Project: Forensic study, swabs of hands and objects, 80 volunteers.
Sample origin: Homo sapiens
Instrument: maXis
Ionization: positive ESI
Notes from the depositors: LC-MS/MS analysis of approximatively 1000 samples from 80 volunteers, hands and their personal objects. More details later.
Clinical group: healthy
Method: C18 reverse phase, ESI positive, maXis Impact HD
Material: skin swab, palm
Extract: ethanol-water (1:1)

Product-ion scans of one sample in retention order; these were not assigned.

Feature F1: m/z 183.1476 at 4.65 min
125.0421   41%
128.0475   48%
137.0939   47%
143.9924   54%
156.1369   100%
156.1826   56%
157.1383   82%
162.0102   45%
165.0932   44%
183.1443   67%

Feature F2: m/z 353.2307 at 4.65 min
95.0851   23%
122.1075   23%
123.0782   27%
203.0206   23%
224.1405   22%
227.1385   28%
236.1054   42%
346.1529   23%
351.2159   48%
353.2258   100%

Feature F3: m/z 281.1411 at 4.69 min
81.0684   18%
85.1022   12%
95.0469   8%
95.0834   15%
135.0443   8%
137.1308   15%
154.8820   7%
155.1426   100%
156.1422   10%
222.0772   7%

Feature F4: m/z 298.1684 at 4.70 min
113.0984   67%
119.0865   68%
144.0321   98%
145.1053   67%
155.1403   100%
173.1496   74%
211.0750   69%
239.1271   66%
263.1925   77%
279.2189   69%

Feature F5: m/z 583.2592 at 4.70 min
89.0606   6%
148.9860   63%
166.9966   8%
210.1378   6%
303.1217   100%
304.1264   21%
305.1174   18%
305.1296   18%
309.1942   8%
430.1515   7%

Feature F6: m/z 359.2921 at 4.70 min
211.0972   36%
229.1054   62%
247.1195   87%
248.1169   34%
265.1314   66%
319.0873   48%
337.0944   98%
337.7539   32%
338.1016   42%
355.1099   100%

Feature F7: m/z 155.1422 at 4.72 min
85.1034   94%
95.0483   37%
95.0861   100%
108.8682   36%
113.9624   40%
117.0280   61%
145.0189   12%

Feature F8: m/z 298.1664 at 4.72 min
101.0591   70%
101.0731   50%
109.0999   76%
111.0492   72%
133.0854   85%
155.1384   100%
173.1547   68%
250.1421   44%
256.0815   45%
296.2316   55%

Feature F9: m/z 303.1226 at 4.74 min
113.0591   24%
129.0097   20%
133.0948   17%
148.9880   100%
205.1047   17%
226.2146   27%
227.2228   26%
269.2017   21%
301.2463   18%
303.1248   20%

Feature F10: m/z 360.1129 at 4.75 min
170.1295   21%
204.0840   21%
207.1883   21%
211.0991   32%
226.2155   46%
229.1104   36%
256.1733   21%
256.2270   41%
337.0965   100%
355.1122   53%

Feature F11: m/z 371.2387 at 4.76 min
95.0505   7%
107.0876   6%
162.0728   7%
176.0796   6%
242.0993   7%
251.0988   6%
329.2061   8%
330.2014   6%
351.2112   9%
371.2397   100%

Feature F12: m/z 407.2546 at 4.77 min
139.0484   53%
139.0795   27%
150.9847   30%
226.2198   29%
241.1754   30%
332.0710   38%
357.2209   27%
374.6745   30%
390.3182   33%
407.2533   100%

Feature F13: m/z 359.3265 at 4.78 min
120.1038   2%
165.1319   2%
183.1720   6%
240.2315   100%
241.2344   14%
254.1166   2%
275.1615   2%
331.6951   2%
347.1336   2%
359.3277   38%

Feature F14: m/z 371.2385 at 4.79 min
100.0706   21%
107.0857   21%
191.0819   20%
219.0925   21%
270.2571   23%
303.2392   21%
326.2148   21%
329.1837   22%
361.7332   24%
371.2399   100%

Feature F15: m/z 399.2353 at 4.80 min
108.0920   46%
209.1450   44%
238.1539   51%
240.2276   100%
241.2500   46%
319.2025   44%
354.1212   47%
355.1106   54%
383.3246   51%
389.7341   60%

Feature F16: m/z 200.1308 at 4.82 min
81.0655   66%
105.0345   29%
107.0817   46%
115.9833   26%
137.0641   65%
143.1247   14%
159.9468   42%
177.9870   43%
183.0885   17%
200.1323   100%

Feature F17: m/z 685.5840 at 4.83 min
117.0931   16%
181.0981   17%
226.2053   19%
240.2259   100%
283.1693   21%
340.1221   17%
402.1543   19%
451.2288   16%
675.4037   18%
683.3235   20%

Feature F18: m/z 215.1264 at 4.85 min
102.0387   30%
105.0560   100%
123.0629   32%
137.1034   34%
138.0150   26%
141.0015   25%
152.0639   29%
171.0983   26%
174.1147   27%
181.0871   29%

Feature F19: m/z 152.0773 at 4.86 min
108.0381   97%
110.0391   86%
116.0024   71%
117.0410   75%
121.0599   100%
129.0613   72%
135.0535   71%
138.0683   89%
147.0235   66%
150.0775   90%

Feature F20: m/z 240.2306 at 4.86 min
93.0722   37%
95.0832   35%
171.0281   36%
175.1486   51%
181.0122   32%
183.1770   38%
198.0411   30%
221.1183   35%
227.1447   40%
240.2285   100%

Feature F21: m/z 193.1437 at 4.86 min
83.0728   100%
84.0819   49%
124.0218   38%
133.0985   28%
135.0465   24%
135.1142   41%
138.1283   42%
139.0351   26%
151.9683   24%
172.1582   31%

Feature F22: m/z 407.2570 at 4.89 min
85.0653   25%
95.0871   25%
97.0961   25%
115.0367   25%
121.0408   34%
139.0495   50%
275.1545   27%
299.8317   28%
354.1880   27%
407.2523   100%

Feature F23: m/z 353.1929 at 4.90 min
119.0865   41%
123.1181   37%
129.0710   36%
156.0578   38%
189.1685   37%
218.1019   41%
245.1465   38%
351.1755   38%
351.2575   37%
353.1981   100%

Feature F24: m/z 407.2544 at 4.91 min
121.0425   11%
139.0485   38%
215.1556   11%
228.1286   10%
241.0337   11%
293.0619   11%
340.2244   11%
364.1831   11%
388.9375   10%
407.2538   100%

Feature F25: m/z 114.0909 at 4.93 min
107.8956   6%
114.0907   100%

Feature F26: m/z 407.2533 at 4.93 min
121.0394   9%
139.0487   29%
205.0540   6%
264.1124   7%
315.1615   6%
335.2050   7%
344.1148   6%
373.4100   7%
389.2646   9%
407.2542   100%

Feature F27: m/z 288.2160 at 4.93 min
76.0377   91%
95.0832   82%
106.0466   100%
115.0367   84%
133.0626   90%
223.1153   92%
248.1405   85%
249.0996   97%
251.1337   90%
271.2288   89%

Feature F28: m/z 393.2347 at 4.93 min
85.9606   24%
95.0852   26%
138.1202   26%
142.0554   25%
144.0464   29%
153.0879   24%
223.1182   25%
353.0929   28%
391.2674   27%
393.2351   100%

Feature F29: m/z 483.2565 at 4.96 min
101.0566   17%
196.1295   11%
275.0359   11%
284.1600   10%
287.1165   10%
304.0683   11%
350.3044   11%
418.3065   12%
481.2436   12%
483.2537   100%

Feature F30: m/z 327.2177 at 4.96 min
102.9020   59%
132.0761   67%
147.1188   67%
149.1372   56%
223.1271   55%
284.2136   58%
285.2765   56%
291.1953   78%
310.2154   60%
327.2150   100%

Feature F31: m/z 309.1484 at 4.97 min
76.0394   86%
93.0722   81%
131.0432   86%
165.1240   80%
175.0972   78%
207.0685   79%
275.2035   82%
299.1571   79%
307.1937   100%
307.2074   80%

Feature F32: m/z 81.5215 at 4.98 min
79.0157   100%

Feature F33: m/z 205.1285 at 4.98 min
93.0722   30%
121.0980   33%
134.1080   32%
136.0672   34%
168.1030   35%
182.0896   29%
193.0790   35%
193.1039   37%
194.1107   31%
205.1309   100%

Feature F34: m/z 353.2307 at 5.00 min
110.0685   51%
163.1073   50%
167.1073   55%
193.1180   76%
211.1449   65%
244.2202   49%
279.3122   52%
335.2090   51%
342.3217   49%
353.2258   100%

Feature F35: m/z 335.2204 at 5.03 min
96.0842   63%
127.0734   60%
151.0705   65%
225.1272   59%
243.1154   64%
267.0899   55%
296.7489   56%
309.1525   62%
325.0740   61%
333.1685   100%

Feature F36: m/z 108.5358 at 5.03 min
87.0051   99%
90.9463   86%
91.0506   84%
95.0135   100%
98.0171   69%

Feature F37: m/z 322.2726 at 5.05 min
90.8666   30%
91.0543   26%
92.9859   27%
119.0864   29%
149.0977   27%
182.0246   26%
205.1222   27%
215.2196   27%
277.2127   26%
322.2766   100%

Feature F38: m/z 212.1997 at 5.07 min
125.9846   14%
153.0880   18%
162.0123   12%
170.1575   18%
171.9889   16%
173.1248   11%
190.1459   15%
196.1269   14%
197.1136   10%
212.2006   100%

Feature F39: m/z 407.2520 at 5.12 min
99.0818   34%
121.0395   60%
157.1238   61%
267.1768   28%
365.1286   100%
365.2367   26%
367.1263   29%
383.1347   49%
405.2444   27%
407.2506   90%

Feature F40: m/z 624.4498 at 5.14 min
197.1955   7%
250.2491   10%
278.2489   7%
280.2601   35%
281.2635   16%
298.2711   22%
299.2688   9%
316.2814   100%
317.2874   24%
622.0302   12%

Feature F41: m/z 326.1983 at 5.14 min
93.0665   41%
95.0821   37%
98.9833   42%
125.1000   37%
149.1268   43%
161.1303   49%
183.1750   100%
201.1846   80%
204.1382   42%
323.8919   38%

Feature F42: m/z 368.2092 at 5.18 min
109.1009   86%
117.0861   75%
183.1733   84%
224.1199   84%
286.7359   79%
306.2335   90%
313.1917   79%
348.2445   76%
353.2592   100%
360.7276   98%

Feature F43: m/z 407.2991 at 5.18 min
99.0803   41%
115.0762   32%
141.1243   26%
157.1189   100%
273.1139   27%
331.2253   26%
365.1197   33%
383.1414   41%
389.2389   33%
405.2247   26%

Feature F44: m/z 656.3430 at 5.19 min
148.9877   74%
239.1342   15%
326.1981   13%
331.1524   100%
332.1525   27%
333.1527   18%
347.1201   22%
365.1326   20%
473.1069   23%
491.1246   14%

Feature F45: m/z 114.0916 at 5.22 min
83.0207   15%
114.0915   100%

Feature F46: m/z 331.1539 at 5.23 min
131.0841   10%
148.9869   100%
149.9916   17%
150.9806   11%
187.0960   11%
217.1778   10%
295.2288   14%
303.1554   11%
312.2774   11%
331.1548   34%

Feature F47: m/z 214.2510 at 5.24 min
111.0778   18%
159.1203   19%
197.1132   21%
203.1084   15%
214.2498   100%

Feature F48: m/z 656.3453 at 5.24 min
117.0562   18%
148.9878   44%
175.0934   9%
230.2440   16%
275.1481   10%
331.1526   100%
332.1551   26%
365.1319   9%
383.1441   9%
491.1260   10%

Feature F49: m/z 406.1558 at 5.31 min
115.0708   95%
129.0303   100%
133.0947   89%
150.1287   85%
153.1272   95%
169.1149   92%
181.0959   98%
297.0740   90%
365.1288   89%
372.2142   90%

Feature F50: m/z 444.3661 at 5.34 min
95.0851   39%
99.0424   29%
125.0956   56%
136.0728   32%
149.0200   45%
170.1090   35%
215.1817   29%
399.1046   45%
424.2551   29%
444.3705   100%

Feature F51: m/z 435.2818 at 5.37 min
119.0834   29%
121.0403   55%
125.0938   25%
135.0790   22%
139.0484   24%
189.1149   22%
201.1543   25%
417.2756   64%
417.3193   26%
435.2823   100%

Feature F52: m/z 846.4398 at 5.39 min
119.0856   48%
268.2584   100%
274.2715   38%
288.2550   40%
371.2809   38%
371.3330   53%
415.2104   48%
679.9254   48%
807.9921   44%
844.5465   39%

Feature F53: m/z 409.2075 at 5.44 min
91.9289   81%
117.0668   87%
137.1313   82%
151.1119   86%
157.0933   82%
163.1096   100%
183.1756   78%
199.1420   76%
263.1214   83%
342.1262   80%

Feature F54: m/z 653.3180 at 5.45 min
117.0915   29%
190.9549   29%
213.9675   29%
305.1212   31%
323.1193   50%
341.1295   100%
342.1328   28%
359.1433   44%
364.1371   31%
383.1288   30%

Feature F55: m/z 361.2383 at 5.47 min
139.1124   25%
175.1103   18%
187.0771   19%
190.9579   22%
217.1428   21%
327.2420   19%
329.2171   17%
329.2625   23%
341.1314   26%
361.2423   100%

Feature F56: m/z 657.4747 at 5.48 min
117.0906   100%
175.1343   70%
176.1348   43%
197.8928   33%
227.1248   35%
233.1734   34%
337.2095   34%
353.1324   44%
619.3736   42%
657.4672   100%

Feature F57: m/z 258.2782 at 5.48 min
85.0983   78%
95.0483   20%
99.0766   100%
111.0842   94%
117.0710   78%
181.8154   77%
184.1009   72%
245.0966   60%
256.2660   78%

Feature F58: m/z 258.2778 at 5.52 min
76.0377   10%
139.1102   6%
143.0389   6%
149.1391   6%
189.1083   7%
195.1730   6%
198.0915   7%
237.0107   7%
248.1342   8%
258.2766   100%

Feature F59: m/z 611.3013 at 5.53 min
93.0684   50%
137.0941   48%
189.1138   45%
211.1111   51%
225.1134   46%
241.1356   51%
311.1208   100%
326.1822   48%
343.1269   76%
609.3188   57%

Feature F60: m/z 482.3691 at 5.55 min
147.0778   65%
155.0396   57%
157.1177   100%
197.8481   55%
249.1623   63%
267.2000   56%
272.2571   58%
329.2139   90%
466.3529   57%
482.3653   80%

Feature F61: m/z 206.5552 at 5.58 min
100.8754   19%
105.0330   79%
106.0384   35%
120.9965   19%
145.0693   20%
160.9904   40%
195.0474   100%
197.0085   35%
197.0548   19%
204.0623   18%

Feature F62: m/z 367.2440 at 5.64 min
81.0748   15%
167.0816   14%
181.0873   15%
183.1045   14%
221.0211   14%
325.1457   15%
325.2245   18%
345.2104   14%
365.0830   14%
367.2441   100%

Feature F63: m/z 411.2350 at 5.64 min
81.0385   23%
127.1092   21%
194.1276   21%
211.0984   22%
217.0816   21%
332.6696   19%
341.2263   21%
355.7840   21%
367.1675   22%
411.2326   100%

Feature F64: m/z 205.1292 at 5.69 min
105.0345   39%
108.9887   50%
129.0214   63%
141.0868   48%
169.0841   51%
171.0310   27%
172.0437   37%
178.1143   27%
193.0849   61%
205.1314   100%

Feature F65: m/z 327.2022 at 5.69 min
77.0064   71%
91.0544   100%
111.1116   77%
119.0801   69%
129.0598   66%
150.0924   60%
169.1927   85%
213.0644   63%
217.1959   62%
267.2752   74%

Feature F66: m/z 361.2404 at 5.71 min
109.1022   36%
129.0710   56%
147.0839   41%
301.1690   33%
302.2256   34%
329.2087   37%
339.1767   34%
342.1375   35%
355.1418   34%
361.2383   100%

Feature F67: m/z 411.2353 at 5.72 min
125.1001   42%
133.1017   40%
177.1233   62%
203.0833   38%
209.1161   46%
274.1335   37%
301.0483   45%
371.1574   100%
409.2055   51%
411.2348   49%

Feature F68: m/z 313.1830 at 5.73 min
85.1023   60%
109.0986   41%
113.0949   56%
119.0908   39%
149.0580   100%
150.0629   42%
151.0752   46%
193.1149   42%
205.0994   42%
277.2170   47%

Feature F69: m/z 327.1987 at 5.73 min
95.0889   68%
107.0877   55%
141.0889   58%
199.0326   56%
239.1024   68%
248.2579   63%
300.7480   61%
307.2432   62%
308.2859   62%
327.1978   100%

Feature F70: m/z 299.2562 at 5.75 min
95.0845   29%
149.1307   30%
165.1271   30%
165.1622   33%
239.2349   55%
253.2497   37%
263.2314   36%
281.2454   35%
282.3050   32%
299.2533   100%

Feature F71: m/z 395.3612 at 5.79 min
197.2010   39%
198.1080   26%
198.1923   26%
199.1648   57%
200.1192   28%
366.2301   27%
377.3464   50%
379.3252   37%
393.2769   25%
395.3613   100%

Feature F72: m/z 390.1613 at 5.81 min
143.0720   50%
167.0350   47%
269.2150   48%
287.1796   54%
288.2027   42%
288.2524   42%
350.1439   45%
367.1451   88%
367.1972   43%
385.1536   100%

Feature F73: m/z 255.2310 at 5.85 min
111.0466   48%
111.1180   73%
115.0710   65%
121.0958   65%
149.1306   65%
163.1524   55%
192.1853   59%
219.2128   90%
237.2190   100%
238.2287   48%

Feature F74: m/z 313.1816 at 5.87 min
85.1010   25%
103.0512   25%
123.0760   23%
149.0592   70%
185.0327   24%
213.0552   29%
235.1107   28%
268.2630   23%
293.2103   27%
296.2938   100%

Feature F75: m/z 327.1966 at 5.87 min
91.0542   100%
105.0709   88%
107.0814   73%
121.1014   76%
163.0783   82%
200.0715   66%
269.2085   62%
285.0786   66%
319.1581   67%
327.1926   78%

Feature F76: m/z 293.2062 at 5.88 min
107.0697   100%
131.0818   46%
151.0946   33%
161.1267   38%
177.1627   38%
189.0042   34%
223.9353   35%
251.0956   40%
257.1960   34%
277.1926   34%

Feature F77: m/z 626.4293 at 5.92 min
90.0543   36%
91.0573   4%
183.1736   5%
187.0308   2%
255.2288   3%
272.2213   100%
273.2220   21%
274.2260   2%
294.2053   3%
355.2038   4%

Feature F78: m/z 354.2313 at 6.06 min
89.0641   29%
95.0842   30%
109.0965   30%
137.1151   28%
153.1272   41%
211.2073   100%
229.2160   48%
230.2201   33%
275.2523   30%
331.2981   37%

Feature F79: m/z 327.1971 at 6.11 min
91.0542   78%
97.0961   45%
105.0696   70%
109.0994   68%
133.1053   45%
178.0722   53%
217.1459   53%
295.2291   50%
306.1397   52%
327.1941   100%

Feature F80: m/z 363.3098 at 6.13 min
89.0580   39%
124.9846   12%
133.0856   43%
151.1169   14%
169.1894   12%
180.1069   11%
195.1201   42%
211.1333   13%
341.7150   14%
363.3057   100%

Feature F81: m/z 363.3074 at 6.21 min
89.0601   78%
108.0173   90%
109.1005   79%
111.0443   86%
195.1116   91%
215.1698   72%
218.1015   79%
345.2842   72%
353.1932   94%
361.2375   100%

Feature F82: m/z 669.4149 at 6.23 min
140.1106   10%
177.1151   13%
275.1972   12%
307.2046   11%
309.2812   13%
351.2634   10%
365.1415   14%
371.1579   16%
483.4186   10%
669.4211   100%

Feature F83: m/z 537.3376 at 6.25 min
89.0828   8%
155.1013   13%
157.1181   7%
186.0805   9%
200.0940   8%
234.1789   8%
271.1461   8%
418.2573   8%
535.3152   12%
537.3375   100%

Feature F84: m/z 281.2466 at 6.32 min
97.1013   92%
101.0612   65%
109.1037   66%
111.1151   99%
147.1152   77%
165.1632   75%
179.1404   97%
193.1603   91%
245.2271   100%
263.2416   80%

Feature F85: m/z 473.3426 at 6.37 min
83.8851   27%
89.0599   27%
147.1189   55%
214.1711   25%
389.1688   39%
407.1787   47%
408.1875   32%
425.1888   65%
456.3480   41%
473.3393   100%

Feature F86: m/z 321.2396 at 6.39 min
111.1135   8%
164.1598   10%
166.1576   7%
170.1271   8%
185.1354   9%
193.1674   7%
211.0839   7%
248.2060   7%
283.1721   8%
321.2370   100%

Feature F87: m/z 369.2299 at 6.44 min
85.1032   7%
107.0698   100%
124.9951   8%
187.0233   16%
195.0481   5%
245.0657   6%
275.1509   12%
277.2114   8%
289.2689   21%
290.2757   9%

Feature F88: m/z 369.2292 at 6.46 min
85.1038   49%
101.0232   57%
107.0197   47%
107.0708   86%
187.0281   53%
209.1417   53%
212.0959   46%
289.2761   100%
333.2277   52%
369.2238   53%

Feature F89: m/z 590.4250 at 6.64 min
133.0844   57%
307.1941   22%
319.2218   27%
469.3431   23%
548.8247   21%
574.3917   42%
575.4284   28%
587.4179   35%
588.4102   49%
590.4194   100%

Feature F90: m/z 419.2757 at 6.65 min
99.0845   4%
107.0814   4%
181.0976   4%
259.0515   4%
282.1660   4%
284.2669   4%
333.1611   4%
395.1699   4%
413.1840   4%
419.2778   100%

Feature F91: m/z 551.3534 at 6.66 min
133.1037   9%
188.1116   10%
353.2008   10%
473.3145   10%
539.4902   8%
545.3409   9%
548.2940   9%
548.4197   8%
549.3358   16%
551.3552   100%

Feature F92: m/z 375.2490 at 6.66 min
122.0614   14%
127.1112   13%
161.0596   15%
251.0767   15%
275.2500   14%
281.2518   13%
314.1139   13%
373.1927   15%
373.3729   14%
375.2464   100%

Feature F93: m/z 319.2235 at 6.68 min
95.0873   34%
97.9972   31%
111.1198   30%
121.0271   31%
145.0956   31%
211.2066   34%
285.2381   100%
296.2112   32%
303.2646   47%
310.2190   32%

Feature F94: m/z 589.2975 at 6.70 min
117.0927   14%
133.0836   45%
161.1305   15%
243.1308   15%
245.1330   17%
295.2304   15%
509.4079   83%
510.4243   18%
511.4327   18%
589.3002   100%

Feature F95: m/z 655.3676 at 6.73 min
133.0865   23%
166.0962   22%
169.1304   26%
231.1742   25%
255.1250   22%
255.2190   58%
338.3423   30%
394.4769   23%
575.4189   100%
653.3664   27%

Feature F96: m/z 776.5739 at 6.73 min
133.0834   35%
177.1081   17%
213.2165   16%
216.1744   12%
409.2000   100%
410.1960   23%
411.1922   18%
589.5244   14%
759.5526   13%
776.5718   82%

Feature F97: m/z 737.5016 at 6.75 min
89.0472   6%
133.0835   6%
173.1324   7%
355.2775   6%
654.4939   6%
655.6743   6%
670.3439   6%
734.5587   7%
735.5569   7%
737.5011   100%

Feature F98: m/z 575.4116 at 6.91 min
185.0824   6%
211.1416   6%
260.2688   6%
295.1582   7%
311.2947   9%
373.1869   7%
411.3624   6%
544.7250   7%
573.3604   6%
575.4098   100%

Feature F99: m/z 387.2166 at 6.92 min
148.9866   100%
157.1181   15%
219.2098   17%
244.1699   19%
312.0984   16%
324.3236   20%
325.3602   15%
385.2872   28%
385.4188   22%
387.2139   21%

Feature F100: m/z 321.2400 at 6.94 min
98.9815   28%
119.0911   19%
123.1139   18%
145.0984   19%
151.1049   23%
207.0061   19%
213.0936   24%
215.1298   23%
305.2402   19%
321.2417   100%
